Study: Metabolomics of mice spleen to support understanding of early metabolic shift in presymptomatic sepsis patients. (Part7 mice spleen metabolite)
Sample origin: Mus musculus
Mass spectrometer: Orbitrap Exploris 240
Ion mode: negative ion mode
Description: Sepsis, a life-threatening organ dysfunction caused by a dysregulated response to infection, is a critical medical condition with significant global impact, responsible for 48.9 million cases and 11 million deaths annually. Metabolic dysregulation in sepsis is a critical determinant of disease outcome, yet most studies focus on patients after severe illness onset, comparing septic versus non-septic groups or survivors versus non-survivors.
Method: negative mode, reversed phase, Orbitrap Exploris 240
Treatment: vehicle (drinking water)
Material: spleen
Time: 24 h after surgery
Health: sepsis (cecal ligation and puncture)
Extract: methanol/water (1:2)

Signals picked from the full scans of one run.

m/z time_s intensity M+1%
226.120 326 1.0e5 -
459.930 326 1.0e5 -
581.270 326 9.8e4 -
410.042 326 8.9e4 -
343.235 326 7.3e4 -
469.959 326 7.1e4 -
461.927 326 6.3e4 -
479.988 326 6.1e4 -
434.990 326 4.1e4 -
221.093 326 3.7e4 -
155.897 326 3.4e4 -
412.933 327 8.4e4 -
407.995 327 4.9e4 -
443.263 328 1.4e5 -
286.071 328 1.2e5 -
489.268 328 1.1e5 -
364.087 328 9.8e4 -
410.937 328 9.2e4 -
316.188 328 6.8e4 -
479.239 328 6.0e4 -
397.966 328 5.3e4 -
366.063 328 5.0e4 -
128.878 328 1.9e5 -
213.088 328 1.3e5 -
189.858 328 1.2e5 -
379.023 328 1.2e5 -
378.015 328 8.5e4 -
245.114 328 8.5e4 -
347.086 328 4.4e4 -
187.861 329 1.8e5 -
183.848 329 1.8e5 -
164.836 329 1.7e5 -
185.845 329 1.2e5 -
231.871 329 1.1e5 -
359.183 329 1.1e5 -
197.890 329 9.9e4 -
153.900 329 9.9e4 -
172.830 329 7.4e4 -
243.890 329 5.6e4 -
141.868 329 5.3e4 -
228.960 329 4.3e4 -
168.836 330 7.6e4 -
316.801 330 4.5e4 -
286.177 330 2.1e5 -
307.016 330 9.5e4 -
416.252 330 7.7e4 -
363.050 330 5.6e4 -
272.125 330 5.5e4 -
385.032 330 4.8e4 -
217.119 331 2.5e5 -
308.024 331 1.7e5 -
444.168 331 1.7e5 -
490.174 331 1.1e5 -
297.995 331 8.6e4 -
110.976 331 8.0e4 -
463.983 331 7.5e4 -
352.100 331 7.5e4 -
310.020 331 7.3e4 -
398.087 331 6.6e4 -
199.007 331 6.3e4 -
475.983 331 5.2e4 -
320.053 331 4.2e4 -
273.055 331 3.7e4 -
267.079 332 2.5e5 -
608.038 332 2.2e5 -
369.941 332 1.8e5 -
85.029 332 1.8e5 -
405.918 332 1.6e5 -
388.954 332 1.6e5 -
553.137 332 1.5e5 -
503.101 332 1.5e5 -
125.036 332 1.4e5 -
405.073 332 1.2e5 -
382.011 332 1.2e5 -
130.944 332 1.1e5 -
341.008 332 1.0e5 -
242.080 332 9.0e4 -
300.066 332 7.1e4 -
313.085 332 6.1e4 -
266.083 332 5.1e4 -
180.034 332 5.0e4 -
380.974 332 4.8e4 -
353.008 332 4.6e4 -
375.062 332 4.5e4 -
384.973 332 3.8e4 -
321.067 332 3.8e4 -
201.071 332 3.7e4 -
347.982 332 3.6e4 -
399.083 332 2.1e5 14
486.938 332 2.1e5 -
384.010 332 1.9e5 16
373.981 332 1.6e5 -
398.983 332 1.2e5 -
363.953 332 1.2e5 -
435.988 332 9.8e4 -
425.959 332 9.3e4 -
331.053 332 9.1e4 -
453.993 332 9.0e4 -
407.034 332 6.3e4 -
178.880 332 5.9e4 -
402.996 332 5.5e4 -
390.951 332 5.4e4 -
424.931 332 5.2e4 -
419.984 332 5.2e4 -
87.009 332 5.2e4 -
531.936 332 5.0e4 -
386.974 332 5.0e4 -
392.967 332 4.0e4 -
320.173 333 2.1e5 -
162.982 333 1.5e5 -
274.141 333 4.8e4 -
495.050 334 2.3e5 -
371.266 334 9.9e4 -
459.074 334 5.8e4 -
846.496 334 3.5e4 -
291.942 334 2.5e5 -
594.150 334 2.4e5 -
301.970 334 2.3e5 -
496.055 334 2.2e5 -
436.118 334 2.0e5 -
147.045 334 1.7e5 -
455.932 334 1.4e5 -
482.124 334 1.2e5 -
318.010 334 1.2e5 -
351.005 334 1.0e5 -
306.999 334 1.0e5 -
326.992 334 9.2e4 -
375.225 334 9.1e4 -
253.968 334 8.9e4 -
503.080 334 8.7e4 -
329.220 334 8.4e4 -
575.006 334 7.6e4 -
308.007 334 6.5e4 -
232.059 334 6.0e4 -
421.927 334 5.6e4 -
426.929 334 5.6e4 -
297.939 334 5.6e4 -
263.996 334 4.9e4 -
213.124 334 4.8e4 -
457.933 334 4.6e4 -
601.863 334 3.7e4 -
465.938 334 3.6e4 -
298.966 335 2.5e5 -
695.312 335 2.4e5 39
354.999 335 1.4e5 -
697.348 335 1.3e5 -
254.976 335 1.3e5 -
377.989 335 1.3e5 -
367.960 335 1.1e5 -
312.951 335 1.1e5 -
244.130 335 1.0e5 -
288.936 335 1.0e5 -
810.340 335 9.1e4 -
322.980 335 8.9e4 -
300.963 335 8.0e4 -
630.867 335 6.3e4 -
290.934 335 6.3e4 -
321.972 335 6.3e4 -
314.948 335 5.1e4 -
294.030 335 4.9e4 -
532.032 335 4.9e4 -
513.106 335 4.2e4 -
523.920 335 3.9e4 -
374.983 335 3.9e4 -
256.973 335 3.6e4 -
371.977 336 2.0e5 -
373.973 336 1.5e5 -
422.987 336 7.7e4 -
347.037 336 7.2e4 -
302.136 336 5.3e4 -
324.913 336 4.5e4 -
584.121 336 4.0e4 -
325.985 336 3.7e4 -
103.920 336 3.6e4 -
326.911 336 3.5e4 -
521.286 336 2.5e5 -
548.305 336 1.5e5 -
599.303 336 1.3e5 27
553.293 336 1.0e5 -
400.170 336 7.8e4 -
158.908 336 5.4e4 -
465.787 337 6.8e4 -
523.283 337 6.7e4 -
153.913 337 5.2e4 -
656.716 337 4.6e4 -
258.146 338 1.4e5 -
809.381 338 5.4e4 -
325.833 338 3.4e4 -
346.047 338 1.3e5 -
336.018 338 9.4e4 -
168.836 338 8.9e4 -
257.913 338 8.4e4 -
325.990 338 8.0e4 -
766.350 338 7.2e4 -
327.987 338 5.9e4 -
346.209 338 5.6e4 -
316.152 338 4.9e4 -
158.847 338 4.1e4 -
187.861 339 1.8e5 -
432.003 339 1.2e5 -
